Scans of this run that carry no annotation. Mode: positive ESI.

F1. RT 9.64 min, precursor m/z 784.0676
strong (>30%): 505.336 117.091 447.293 389.254 621.421 563.379 175.133 679.459 157.103 186.125 233.175 737.508 331.212 157.123
medium (5-30%): 115.076 99.080 448.300 215.147 313.198 680.466 184.074 564.380 622.423 738.508 506.338 371.241 244.167 390.256

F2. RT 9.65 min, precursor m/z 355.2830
strong (>30%): 355.282
medium (5-30%): 353.260

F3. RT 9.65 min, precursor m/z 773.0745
strong (>30%): 447.294 117.091 175.134 389.251 505.335 563.379 621.421 679.464 115.076 157.122 233.174 157.104 737.510 186.125 99.081
medium (5-30%): 331.211 313.198 622.422 445.277 564.382 448.303 503.324 291.215 738.508 506.338 387.234 371.241 619.403

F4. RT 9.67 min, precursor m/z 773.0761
strong (>30%): 117.091 447.295 175.133 505.338 389.251 563.377 115.076 621.420 679.467 233.175 157.104 737.504 99.081 771.522 157.122 313.200
medium (5-30%): 186.124 387.236 503.320 445.280 331.210 622.419 561.362 564.384 506.341 619.406 680.461 448.298

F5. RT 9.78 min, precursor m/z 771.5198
strong (>30%): 771.521
weak (<5%): 679.462 389.251 621.425 337.105 505.340 417.249 117.090 87.045 445.277 115.073 737.496 157.122 503.319 313.198 748.515 99.080 563.375 475.295 233.173 200.123 203.127 749.019 331.214 359.210 447.299 769.930

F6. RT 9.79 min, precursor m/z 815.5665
strong (>30%): 815.566
medium (5-30%): 563.375 447.296 117.091 505.338 186.124
weak (<5%): 389.253 679.461 621.422 737.504 175.131 331.210 233.177 795.550 215.145 157.123 506.346 448.296 564.376 157.105 244.166 622.410 680.470 313.201 206.139 115.076 738.508 273.187

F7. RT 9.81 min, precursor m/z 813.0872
strong (>30%): 447.295 621.421 117.091 505.334 563.378 175.133 389.252 679.459 186.125 233.174 157.121 157.104 737.504 115.075 795.546 622.423
medium (5-30%): 244.166 331.210 564.383 313.197 215.146 448.297 99.080 506.336 796.554 291.215 738.516 680.457

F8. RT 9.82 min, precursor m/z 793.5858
strong (>30%): 117.091 108.086 175.133 233.175 115.075 157.123 87.045 137.107
medium (5-30%): 99.081 166.127 309.229 425.312 176.137 291.217 367.274 97.066 173.118 116.079 195.149 231.157 101.096 204.154 251.186 59.051 118.095 349.258 158.126 215.160

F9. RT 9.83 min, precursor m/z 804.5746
strong (>30%): 117.091 447.292 505.335 175.133 563.379 389.252 621.421 679.462 233.175 157.122 186.124 157.104 115.075 737.506
medium (5-30%): 795.544 99.081 622.426 331.210 445.278 313.198 738.507 796.553 680.466 619.403 506.340 503.318 108.087 564.384

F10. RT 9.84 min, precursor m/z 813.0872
strong (>30%): 117.091 505.337 447.294 621.420 563.377 175.133 679.461 389.251 737.504 186.125 157.105 233.175 157.122 795.546 564.382 313.200 622.423 115.076
medium (5-30%): 680.462 448.298 506.336 738.511 99.080 796.548 331.210 215.148 390.257 176.137

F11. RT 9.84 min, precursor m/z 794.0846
strong (>30%): 175.133 117.091 108.086 157.122 115.075 87.045 137.106 233.175
medium (5-30%): 166.128 99.082 291.217 309.226 367.273 425.311 101.097 176.135 251.184 195.149 159.135 118.096 173.115 792.526 234.184
weak (<5%): 204.155 81.071 101.061 116.080 59.052

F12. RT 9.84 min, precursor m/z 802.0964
strong (>30%): 117.091 175.133 389.252 447.294 621.420 505.336 563.381 679.460 115.075 157.121 737.504 233.175 157.105 795.551 331.212 99.080
medium (5-30%): 448.299 680.464 506.342 622.425 561.361 800.540 503.320 186.124 445.280 796.553 81.031 564.381

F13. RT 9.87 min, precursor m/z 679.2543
strong (>30%): 365.137 337.105
medium (5-30%): 366.140 338.109
weak (<5%): 367.140 339.112

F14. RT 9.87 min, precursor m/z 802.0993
strong (>30%): 447.294 117.091 175.133 505.335 563.378 389.250 621.419 679.465 800.542 115.075 157.123 233.175 737.501 186.124 795.548 157.104 99.080
medium (5-30%): 331.208 445.278 503.319 622.423 313.200 564.383 561.361 387.236 448.297 738.507 680.460

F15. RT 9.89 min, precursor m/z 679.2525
strong (>30%): 365.136 337.104
medium (5-30%): 366.141 338.109
weak (<5%): 367.144

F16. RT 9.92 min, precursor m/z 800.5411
strong (>30%): 800.541
medium (5-30%): 117.092 563.379 175.132 115.076 447.292 389.252 679.467 505.337 621.422 233.174 87.044 157.123 737.501 313.197 186.123 795.547 99.081 387.237 561.368 81.031 564.381 745.514 745.189 291.214 448.298
weak (<5%): 371.238 331.208

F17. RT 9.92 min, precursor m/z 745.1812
strong (>30%): 745.185
medium (5-30%): 438.291 409.266 737.501 525.355 496.335 447.291 467.309 389.252 583.403 505.334 679.461 525.854
weak (<5%): 563.375 380.251 371.245 157.106 273.186 554.873 351.228 380.749 621.416 117.091 175.134 186.127 99.081 313.198 215.144

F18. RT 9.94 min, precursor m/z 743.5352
strong (>30%): 409.268 467.308 389.252 496.337 447.292 438.290 313.197 505.338 737.508 117.092 371.244 175.130 563.374 525.352 525.862 679.468 621.426 157.120 438.790 115.076 554.375 583.388 87.046 380.250 680.455 233.176 337.106 409.773

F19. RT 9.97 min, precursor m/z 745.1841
strong (>30%): 745.185
medium (5-30%): 467.310 117.091 447.295 525.356 505.336 438.287 496.328 737.500 409.273 389.249 679.455 563.379 621.422
weak (<5%): 233.173 467.812 380.246 380.752 371.239 496.838 525.852 554.373 583.400 175.131 409.771 186.121 438.784 554.871

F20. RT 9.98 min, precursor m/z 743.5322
strong (>30%): 467.306 438.291 409.267 525.351 117.091 737.506 621.421 496.336 380.249 554.377 679.466 186.125 505.335 467.809 389.254 447.290 563.373 175.133 583.396 337.104 438.794 496.840 409.771 554.874 115.076 351.230 157.120
medium (5-30%): 215.147

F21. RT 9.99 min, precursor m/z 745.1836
strong (>30%): 745.182
medium (5-30%): 409.269 467.312 496.331 438.290 380.245 679.464 737.506 563.381 117.091 447.298 467.812 525.354 175.133 438.792 496.838
weak (<5%): 621.424 554.375 505.340 525.853 389.250 342.221 738.511 583.390 371.241 351.224 115.075 583.901

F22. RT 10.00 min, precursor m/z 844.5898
strong (>30%): 844.587
medium (5-30%): 505.337 117.091 679.465
weak (<5%): 621.422 447.297 389.250 563.380 175.131 186.126 737.507 795.548 233.173 157.103 796.546 331.209 157.121 99.081 564.379 215.147 506.336 337.106 313.197 622.416 115.075 680.471 445.279 244.167

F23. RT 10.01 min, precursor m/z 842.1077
strong (>30%): 117.090 389.253 505.338 175.132 186.123 621.420 563.377 679.462 447.293 115.076 737.505 233.174 157.106 795.549 157.122 564.387 738.508 622.423 331.207 244.166 680.472 99.081 796.562
medium (5-30%): 215.146 337.104 273.187 503.318 291.219

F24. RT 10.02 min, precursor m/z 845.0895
strong (>30%): 845.089
medium (5-30%): 843.582 563.380 447.296 505.335 679.460 389.250
weak (<5%): 117.091 621.421 737.505 175.134 186.124 215.146 795.549 157.103 233.177 738.507 157.120 564.385 313.200 680.472 99.080 622.421 331.210 115.075 448.296 506.341 390.251

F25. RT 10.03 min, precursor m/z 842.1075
strong (>30%): 505.334 447.295 117.091 563.378 175.133 621.420 679.464 737.508 233.176 389.250 186.125 157.121 215.145 99.080 795.554 157.104
medium (5-30%): 680.466 273.188 622.420 331.212 796.551 244.168 87.044 291.216 506.341 387.236 564.379 390.257

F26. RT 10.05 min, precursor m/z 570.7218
strong (>30%): 570.722
medium (5-30%): 174.071 203.094 249.063 232.113 505.336
weak (<5%): 155.080 563.382 247.047 365.143 447.292 568.489 307.101 209.030 175.071 539.271 207.013 290.154 481.240 251.058 261.136 423.196 117.092 174.114 331.212 506.340 305.091 389.252

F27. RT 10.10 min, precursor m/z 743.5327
strong (>30%): 438.288 467.311 496.331 117.090 679.460 409.269 737.501 447.295 175.133 621.418 505.333 563.378 467.813 525.350 380.246 554.371 389.253 438.792 186.126 583.394 380.749 409.778 115.074 99.080 273.190 157.104 525.850 583.898

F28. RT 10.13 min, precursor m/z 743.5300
strong (>30%): 438.289 467.314 409.267 496.331 737.503 117.091 525.354 389.252 447.293 505.334 679.463 563.379 380.248 175.133 99.080 186.123 621.421 467.810 496.834 554.878 115.076 409.769 438.792 233.175 738.506 313.199 215.147 525.853

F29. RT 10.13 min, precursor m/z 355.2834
strong (>30%): 355.282
weak (<5%): 353.160

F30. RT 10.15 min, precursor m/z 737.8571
strong (>30%): 438.289 409.270 467.309 496.333 447.294 175.133 117.092 389.254 186.125 621.422 505.337 157.123 563.378 496.835 525.353 380.248 554.372 679.459 115.075 438.789 233.173 108.088 409.769 554.874 99.081 351.228 157.103 313.199

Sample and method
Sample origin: Homo sapiens
Acquired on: maXis
Preparation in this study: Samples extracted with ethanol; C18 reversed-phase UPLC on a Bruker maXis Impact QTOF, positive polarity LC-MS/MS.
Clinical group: healthy late preterm infant
Method: C18 RP-UPLC maXis Impact positive mode
Material: oral cavity swab
Accession: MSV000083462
